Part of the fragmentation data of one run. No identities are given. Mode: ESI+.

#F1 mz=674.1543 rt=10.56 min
intense (over 30%)	670.955; 651.424; 621.415; 563.377; 505.333; 482.317; 467.299; 447.292; 438.291; 389.253; 175.136; 157.126; 117.095; 87.050

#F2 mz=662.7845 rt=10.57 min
intense (over 30%)	662.785
moderate (5 to 30%)	621.422; 563.375; 505.337; 491.318; 489.319; 447.288; 438.289; 433.275; 409.266; 389.250; 373.238; 175.136; 87.048

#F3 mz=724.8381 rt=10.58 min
intense (over 30%)	525.349; 505.335; 468.301; 467.301; 449.273; 447.286; 438.284; 409.273; 380.245; 226.956; 216.925; 175.137; 117.095; 87.050

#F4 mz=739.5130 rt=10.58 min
intense (over 30%)	737.498; 736.475; 736.156; 679.479; 621.409; 563.375; 525.338; 490.313; 467.306; 447.292; 175.138; 157.127; 117.093; 115.081

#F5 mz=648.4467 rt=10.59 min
intense (over 30%)	648.441
moderate (5 to 30%)	646.936; 646.427; 621.416; 525.350; 505.331; 467.308; 447.296; 438.289; 389.250; 380.247; 216.928; 175.136; 117.095

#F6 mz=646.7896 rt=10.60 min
intense (over 30%)	643.773; 621.419; 563.373; 525.356; 505.330; 496.335; 467.310; 447.294; 438.287; 409.273; 389.249; 371.246; 175.136; 117.095

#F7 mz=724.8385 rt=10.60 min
intense (over 30%)	721.482; 621.420; 505.333; 496.331; 467.309; 447.288; 438.293; 389.249; 233.176; 226.955; 175.137; 157.127; 117.093; 115.080

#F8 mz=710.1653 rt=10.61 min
intense (over 30%)	707.472; 707.133; 679.463; 612.425; 583.396; 525.859; 496.327; 467.308; 447.293; 438.289; 409.270; 186.126; 157.124; 117.095

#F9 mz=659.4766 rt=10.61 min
intense (over 30%)	657.187; 656.940; 656.434; 563.373; 467.311; 460.300; 447.290; 431.280; 389.246; 375.232; 226.954; 216.923; 175.137; 158.970

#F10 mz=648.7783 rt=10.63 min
intense (over 30%)	648.778
moderate (5 to 30%)	646.426; 621.417; 563.376; 505.335; 496.330; 467.309; 447.289; 438.285; 409.268; 389.249; 380.246; 175.137; 117.096

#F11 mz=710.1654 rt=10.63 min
intense (over 30%)	679.458; 612.409; 563.379; 554.372; 505.337; 504.333; 467.309; 447.294; 438.286; 409.268; 380.252; 175.134; 117.096; 99.087

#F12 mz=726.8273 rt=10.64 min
intense (over 30%)	726.830; 724.501
moderate (5 to 30%)	725.000; 724.747; 724.248; 724.006; 526.339; 505.336; 447.290; 439.285; 409.263; 380.248; 226.951; 175.137

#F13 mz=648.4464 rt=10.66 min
intense (over 30%)	648.444
moderate (5 to 30%)	645.679; 621.420; 563.377; 505.337; 467.310; 447.297; 438.287; 409.267; 389.251; 117.097
faint (up to 5%)	496.332; 233.178; 175.138

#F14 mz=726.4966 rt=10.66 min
intense (over 30%)	726.493
moderate (5 to 30%)	724.991; 724.748; 724.495; 724.258; 723.996; 496.328; 467.315; 438.286; 389.256; 216.926; 186.127; 175.136; 87.049

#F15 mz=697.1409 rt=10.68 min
intense (over 30%)	697.141
moderate (5 to 30%)	695.465; 695.229; 694.975; 621.411; 525.854; 505.333; 496.323; 477.299; 467.308; 453.297; 419.260; 389.247; 226.952

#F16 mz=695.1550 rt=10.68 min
intense (over 30%)	692.462; 679.454; 621.427; 535.346; 511.337; 505.343; 409.268; 389.256; 233.175; 226.953; 216.925; 175.135; 158.966; 99.085

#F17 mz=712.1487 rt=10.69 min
intense (over 30%)	712.150; 709.990; 709.737
moderate (5 to 30%)	710.492; 710.233; 709.480; 505.332; 467.307; 409.269; 405.247; 389.251; 380.249; 157.107; 117.092

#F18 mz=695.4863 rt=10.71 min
intense (over 30%)	593.386; 505.333; 447.295; 438.284; 424.272; 419.257; 409.268; 395.255; 380.245; 233.179; 226.955; 216.925; 117.095; 87.050

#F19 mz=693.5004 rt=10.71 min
intense (over 30%)	691.456; 679.446; 621.418; 505.331; 467.311; 447.295; 409.266; 226.954; 216.925; 186.126; 172.112; 117.095; 115.081; 87.050

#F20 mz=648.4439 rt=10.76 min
intense (over 30%)	648.443
moderate (5 to 30%)	646.428; 646.180; 645.685; 645.428; 621.419; 563.380; 505.333; 496.332; 467.312; 447.294; 389.249; 380.248
faint (up to 5%)	233.177

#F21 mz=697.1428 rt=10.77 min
intense (over 30%)	697.142
moderate (5 to 30%)	695.478; 651.422; 467.308; 447.295; 424.277; 389.252; 380.244; 226.954; 175.137; 117.095
faint (up to 5%)	695.224; 438.289; 409.269

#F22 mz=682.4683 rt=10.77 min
intense (over 30%)	682.467
moderate (5 to 30%)	680.967; 680.717; 680.464; 679.461; 621.422; 563.376; 505.344; 447.294; 216.925; 175.137; 117.096; 99.087; 87.050

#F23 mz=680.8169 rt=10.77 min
intense (over 30%)	678.426; 677.465; 677.406; 677.219; 621.421; 563.379; 505.338; 460.307; 447.298; 438.288; 409.266; 313.203; 175.136; 117.095

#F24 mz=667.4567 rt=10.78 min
intense (over 30%)	667.456
moderate (5 to 30%)	648.113; 621.414; 563.373; 438.293; 409.277; 380.248; 313.201; 226.956; 186.129; 175.137; 158.967; 117.094; 87.050

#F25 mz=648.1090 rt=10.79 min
intense (over 30%)	648.109
moderate (5 to 30%)	646.427; 645.934; 645.676; 645.426; 621.422; 563.374; 525.357; 505.330; 496.330; 447.298; 438.294; 389.258; 226.956

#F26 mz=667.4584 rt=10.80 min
intense (over 30%)	667.457
moderate (5 to 30%)	621.420; 505.336; 447.295; 438.292; 409.272; 389.253; 380.248; 351.226; 226.955; 175.137; 158.969; 117.096; 87.050

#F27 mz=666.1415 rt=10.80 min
intense (over 30%)	663.115; 563.379; 505.338; 447.289; 409.265; 389.253; 380.252; 331.213; 313.202; 226.956; 186.128; 175.139; 117.096; 87.050

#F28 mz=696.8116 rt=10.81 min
intense (over 30%)	696.809
moderate (5 to 30%)	695.230; 694.979; 693.461; 540.864; 505.346; 447.295; 419.266; 380.251; 226.954; 175.137; 158.969; 117.096; 87.049

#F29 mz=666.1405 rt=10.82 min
intense (over 30%)	563.381; 525.353; 505.336; 496.335; 467.313; 447.297; 389.255; 351.229; 233.178; 226.956; 175.136; 158.968; 117.097; 87.049

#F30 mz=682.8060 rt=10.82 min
intense (over 30%)	682.805
moderate (5 to 30%)	681.232; 680.976; 680.722; 680.468; 679.451; 665.451; 505.340; 496.335; 447.294; 438.300; 431.283; 409.272; 402.258

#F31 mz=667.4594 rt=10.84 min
intense (over 30%)	667.458
moderate (5 to 30%)	621.416; 563.377; 505.337; 467.312; 447.295; 438.289; 409.271; 389.254; 380.252; 226.953; 158.970; 117.095; 87.049

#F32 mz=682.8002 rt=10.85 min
intense (over 30%)	682.804
moderate (5 to 30%)	680.971; 680.722; 680.474; 679.457; 621.428; 489.323; 467.309; 447.294; 433.279; 409.274; 389.254; 380.250; 375.237

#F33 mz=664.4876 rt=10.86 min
intense (over 30%)	621.419; 563.381; 496.332; 447.295; 438.290; 409.270; 389.256; 351.225; 226.955; 186.129; 175.138; 157.126; 117.096; 87.049

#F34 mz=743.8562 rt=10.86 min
intense (over 30%)	505.338; 468.304; 447.294; 175.137; 157.125; 117.096; 99.086
moderate (5 to 30%)	740.486; 679.456; 621.423; 576.395; 439.285; 438.788; 87.049

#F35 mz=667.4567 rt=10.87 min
intense (over 30%)	667.456
moderate (5 to 30%)	621.416; 563.381; 505.333; 467.311; 447.293; 438.290; 409.268; 389.252; 380.247; 226.955; 175.137; 117.095; 87.049

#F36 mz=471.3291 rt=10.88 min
intense (over 30%)	471.333
moderate (5 to 30%)	135.008

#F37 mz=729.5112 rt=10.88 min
intense (over 30%)	727.983; 727.474; 233.180; 226.954; 157.126
moderate (5 to 30%)	726.824; 726.154; 621.421; 563.377; 533.348; 475.305; 447.294; 389.254; 99.085

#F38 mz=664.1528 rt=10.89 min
intense (over 30%)	621.413; 563.376; 505.338; 467.313; 447.294; 438.291; 409.271; 389.253; 380.252; 226.953; 175.135; 158.970; 117.095; 87.050

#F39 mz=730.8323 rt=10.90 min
intense (over 30%)	730.828
moderate (5 to 30%)	728.986; 728.492; 727.977; 727.480; 679.461; 475.309; 447.292; 438.290; 417.264; 389.257; 226.953; 115.081; 99.086

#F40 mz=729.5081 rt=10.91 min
intense (over 30%)	727.977; 727.467; 117.096; 99.085
moderate (5 to 30%)	504.832; 475.310; 467.313; 447.297; 446.795; 446.284; 226.950; 175.134; 157.127; 133.089

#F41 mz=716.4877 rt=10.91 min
intense (over 30%)	716.489
moderate (5 to 30%)	714.237; 713.740; 713.497; 709.480; 540.357; 525.352; 482.316; 467.309; 424.274; 226.956; 172.113; 157.110; 117.096

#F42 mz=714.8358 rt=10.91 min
intense (over 30%)	679.457; 667.785; 482.320; 467.309; 453.293; 424.270; 419.258; 409.271; 389.252; 380.244; 175.135; 117.094; 115.079; 87.050

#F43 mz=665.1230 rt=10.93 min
intense (over 30%)	621.419; 563.375; 505.336; 496.328; 467.311; 447.294; 438.786; 438.288; 409.269; 389.255; 226.955; 175.135; 117.095; 87.048

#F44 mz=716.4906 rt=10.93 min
intense (over 30%)	716.487
moderate (5 to 30%)	713.983; 713.734; 709.468; 621.418; 505.343; 482.312; 467.312; 453.794; 453.292; 438.282; 395.255; 380.245; 117.094

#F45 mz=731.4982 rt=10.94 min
intense (over 30%)	731.499
moderate (5 to 30%)	728.981; 728.475; 728.237; 727.976; 505.331; 475.308; 467.301; 447.294; 417.263; 389.254; 233.177; 226.953; 117.097

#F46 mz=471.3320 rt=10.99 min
intense (over 30%)	471.330
moderate (5 to 30%)	469.371

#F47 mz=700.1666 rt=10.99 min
intense (over 30%)	698.455; 226.955; 158.967
moderate (5 to 30%)	679.461; 665.445; 607.401; 496.332; 491.322; 447.297; 431.269; 402.265; 175.138; 157.127; 117.095

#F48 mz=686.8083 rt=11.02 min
intense (over 30%)	686.806
moderate (5 to 30%)	680.472; 668.121; 667.787; 621.428; 554.875; 505.340; 467.315; 447.297; 438.793; 438.291; 389.254; 117.095; 87.049

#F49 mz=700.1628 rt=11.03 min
intense (over 30%)	698.454; 447.295; 226.954
moderate (5 to 30%)	621.413; 563.377; 549.364; 496.330; 489.326; 460.306; 438.291; 433.278; 431.288; 158.967; 117.096

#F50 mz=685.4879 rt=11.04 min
intense (over 30%)	682.464; 682.131; 680.468; 679.458; 505.339; 496.329; 467.319; 447.298; 438.286; 409.272; 233.182; 175.136; 117.096; 87.049

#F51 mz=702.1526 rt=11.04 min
intense (over 30%)	702.149; 698.956
moderate (5 to 30%)	699.475; 698.454; 496.338; 489.323; 467.308; 460.301; 447.296; 433.279; 409.270; 402.259; 226.955; 117.093

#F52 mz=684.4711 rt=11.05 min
intense (over 30%)	682.131; 679.464; 621.420; 505.340; 496.826; 467.307; 447.298; 438.293; 409.267; 389.253; 216.927; 175.136; 117.096; 87.050

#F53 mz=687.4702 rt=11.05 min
intense (over 30%)	687.474
moderate (5 to 30%)	679.457; 621.422; 563.379; 505.335; 467.313; 447.294; 438.289; 409.269; 389.253; 351.227; 175.135; 117.095; 87.049

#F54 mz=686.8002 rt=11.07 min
intense (over 30%)	686.802
moderate (5 to 30%)	679.464; 621.417; 563.376; 525.350; 505.333; 496.334; 447.291; 438.289; 409.268; 389.248; 175.136; 117.095; 87.050

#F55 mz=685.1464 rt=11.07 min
intense (over 30%)	679.466; 621.418; 505.338; 447.293; 438.790; 438.287; 409.266; 389.252; 380.249; 233.178; 186.128; 175.136; 117.096; 87.050

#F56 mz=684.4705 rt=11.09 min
intense (over 30%)	679.463; 621.418; 563.379; 505.338; 467.813; 467.314; 447.295; 438.289; 409.269; 389.253; 186.130; 175.137; 117.096; 87.049

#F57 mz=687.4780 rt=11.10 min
intense (over 30%)	687.476
moderate (5 to 30%)	679.462; 621.420; 505.340; 496.329; 467.313; 447.298; 409.267; 389.252; 380.250; 186.129; 175.138; 117.095; 87.050

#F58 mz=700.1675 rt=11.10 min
intense (over 30%)	698.452; 696.713; 447.294; 226.956
moderate (5 to 30%)	697.222; 679.454; 505.339; 491.321; 460.808; 362.932; 175.138; 158.969; 157.123; 117.095

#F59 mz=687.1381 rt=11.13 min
intense (over 30%)	687.140
moderate (5 to 30%)	679.467; 621.425; 563.381; 505.336; 496.333; 467.313; 447.297; 438.296; 409.268; 389.255; 175.138; 117.095; 87.050

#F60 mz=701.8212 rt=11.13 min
intense (over 30%)	701.818; 698.957; 226.954
moderate (5 to 30%)	699.453; 698.456; 679.461; 563.383; 518.346; 489.326; 467.311; 438.294; 389.258; 158.968; 117.096

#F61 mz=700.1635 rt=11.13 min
intense (over 30%)	698.456; 696.974; 226.956
moderate (5 to 30%)	696.716; 696.461; 679.460; 563.380; 496.337; 491.326; 467.315; 409.270; 158.970; 117.095; 87.050

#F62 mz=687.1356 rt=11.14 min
intense (over 30%)	687.139
moderate (5 to 30%)	679.460; 621.422; 505.334; 447.294; 438.291; 409.270; 389.251; 380.246; 175.136; 117.094; 87.049
faint (up to 5%)	525.354; 467.310

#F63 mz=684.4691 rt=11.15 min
intense (over 30%)	679.460; 621.420; 505.340; 496.335; 467.313; 447.293; 438.292; 409.268; 389.250; 380.250; 351.227; 175.138; 117.095; 87.050

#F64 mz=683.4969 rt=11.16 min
intense (over 30%)	680.463; 679.462; 621.420; 563.377; 505.333; 467.311; 447.295; 438.289; 409.268; 313.200; 175.136; 157.108; 117.095; 87.049

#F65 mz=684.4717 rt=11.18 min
intense (over 30%)	679.460; 621.419; 505.336; 496.329; 467.313; 447.293; 438.792; 438.289; 409.773; 409.269; 389.256; 157.127; 117.094; 87.048

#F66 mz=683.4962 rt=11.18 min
intense (over 30%)	680.466; 679.464; 621.417; 563.374; 505.336; 467.309; 447.294; 438.290; 409.267; 389.253; 380.248; 233.176; 175.137; 117.093

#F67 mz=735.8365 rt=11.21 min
intense (over 30%)	735.836
moderate (5 to 30%)	733.997; 733.485; 709.469; 679.461; 525.354; 496.330; 467.309; 453.300; 438.290; 409.271; 226.956; 117.096; 115.080

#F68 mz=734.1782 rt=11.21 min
intense (over 30%)	731.499; 505.333; 424.272; 226.953; 175.134
moderate (5 to 30%)	651.426; 621.419; 563.383; 496.327; 482.315; 447.291; 438.295; 233.179; 117.095

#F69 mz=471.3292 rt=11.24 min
intense (over 30%)	471.328

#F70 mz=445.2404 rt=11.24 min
intense (over 30%)	445.240; 443.333
moderate (5 to 30%)	443.292; 399.233; 341.192; 240.922; 176.069; 175.038

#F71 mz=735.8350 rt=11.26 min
intense (over 30%)	735.836
moderate (5 to 30%)	733.990; 733.482; 733.227; 621.424; 496.330; 467.314; 453.792; 447.296; 438.287; 409.269; 226.955
faint (up to 5%)	569.376; 175.142

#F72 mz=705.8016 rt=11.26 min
intense (over 30%)	705.804; 226.954
moderate (5 to 30%)	702.979; 702.732; 702.482; 505.336; 467.307; 438.289; 409.267; 389.249; 233.176; 203.130; 117.094; 87.049

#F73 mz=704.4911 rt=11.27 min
intense (over 30%)	702.731; 702.484; 702.147; 701.813; 701.480; 409.267; 226.954; 117.095; 87.046
moderate (5 to 30%)	702.971; 679.457; 362.931; 175.136; 158.968

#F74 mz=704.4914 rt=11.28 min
intense (over 30%)	702.485; 701.812; 226.954; 117.096; 87.049
moderate (5 to 30%)	702.986; 702.733; 701.482; 496.333; 467.307; 438.291; 409.267; 371.242; 175.135

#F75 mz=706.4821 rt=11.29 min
intense (over 30%)	706.482
moderate (5 to 30%)	704.466; 702.978; 679.456; 496.331; 467.815; 467.307; 438.286; 409.272; 389.249; 226.956; 203.132; 117.096; 87.048

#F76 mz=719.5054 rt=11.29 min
intense (over 30%)	717.245; 679.458; 621.418; 563.379; 467.311; 447.290; 438.290; 433.272; 409.269; 398.872; 389.248; 226.954; 186.129; 175.133

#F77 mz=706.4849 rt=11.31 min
intense (over 30%)	706.485
moderate (5 to 30%)	704.470; 679.463; 563.378; 505.337; 496.331; 467.308; 447.293; 409.264; 389.254; 226.954; 175.135; 117.096; 87.050

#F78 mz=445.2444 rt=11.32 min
intense (over 30%)	445.243
moderate (5 to 30%)	443.333; 443.259; 400.238; 399.236; 341.199; 176.068; 175.039; 90.981

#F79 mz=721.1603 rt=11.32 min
intense (over 30%)	721.162
moderate (5 to 30%)	496.332; 489.323; 467.311; 447.293; 438.291; 409.268; 380.246; 226.952; 186.129; 117.096; 87.049
faint (up to 5%)	525.348; 518.348

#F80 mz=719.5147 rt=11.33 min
intense (over 30%)	679.458; 621.425; 505.338; 496.334; 489.325; 467.809; 467.303; 460.801; 447.305; 438.287; 433.280; 233.177; 175.137; 117.094

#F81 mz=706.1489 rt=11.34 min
intense (over 30%)	706.149
moderate (5 to 30%)	704.470; 679.461; 621.418; 563.384; 525.355; 505.340; 467.310; 447.295; 438.296; 409.268; 226.956; 175.136; 87.049

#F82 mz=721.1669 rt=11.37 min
intense (over 30%)	721.164
moderate (5 to 30%)	554.373; 525.356; 518.852; 505.328; 467.311; 447.297; 431.277; 409.775; 389.253; 380.250; 117.096; 115.080; 87.050

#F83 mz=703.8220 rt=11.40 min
intense (over 30%)	700.472; 679.462; 621.424; 505.341; 496.339; 467.315; 447.296; 438.293; 409.277; 389.254; 226.956; 175.137; 117.096; 87.050

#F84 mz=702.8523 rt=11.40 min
intense (over 30%)	700.471; 679.465; 621.423; 505.341; 467.315; 447.293; 438.293; 409.268; 389.255; 380.250; 226.956; 175.139; 117.097; 87.050

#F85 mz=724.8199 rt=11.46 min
intense (over 30%)	724.822; 721.832; 721.498; 721.164
moderate (5 to 30%)	722.495; 706.826; 706.493; 706.157; 380.253; 226.955; 200.126; 175.138; 157.109; 87.050

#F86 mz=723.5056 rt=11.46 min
intense (over 30%)	721.499; 721.164; 720.827; 87.050
moderate (5 to 30%)	721.836; 706.489; 467.304; 438.296; 409.268; 226.956; 175.137; 158.968; 157.126; 117.094

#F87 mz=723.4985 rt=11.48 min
intense (over 30%)	721.831; 721.491; 721.164; 720.830; 226.953; 87.048
moderate (5 to 30%)	720.497; 438.289; 423.257; 313.203; 203.129; 200.126; 175.137; 117.095

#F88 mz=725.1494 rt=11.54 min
intense (over 30%)	725.152; 87.050
moderate (5 to 30%)	721.496; 709.478; 706.818; 706.484; 706.150; 505.334; 409.775; 359.206; 313.201; 226.954; 216.925; 203.131

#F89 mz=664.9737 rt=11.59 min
intense (over 30%)	226.956; 158.968
moderate (5 to 30%)	663.443; 663.392; 662.461; 661.799; 583.905; 554.865; 554.373; 496.336; 467.311; 99.084; 90.981; 87.049

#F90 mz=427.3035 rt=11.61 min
intense (over 30%)	427.305; 158.967; 90.981
moderate (5 to 30%)	226.954

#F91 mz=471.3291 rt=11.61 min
intense (over 30%)	471.327
faint (up to 5%)	425.293

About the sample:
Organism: Mus musculus
Mass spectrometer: impact
Preparation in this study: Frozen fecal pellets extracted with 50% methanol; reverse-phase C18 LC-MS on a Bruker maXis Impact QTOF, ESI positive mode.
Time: day 14 post-infection
Method: LC-MS C18 positive ESI, maXis Impact
Latitude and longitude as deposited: 32.84 N, 117.26 W
Health: Chagas disease (infected)
Material: feces
Extract: 50% methanol
Treatment: Trypanosoma cruzi infection (CL+Luc)
Infection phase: post
Accession: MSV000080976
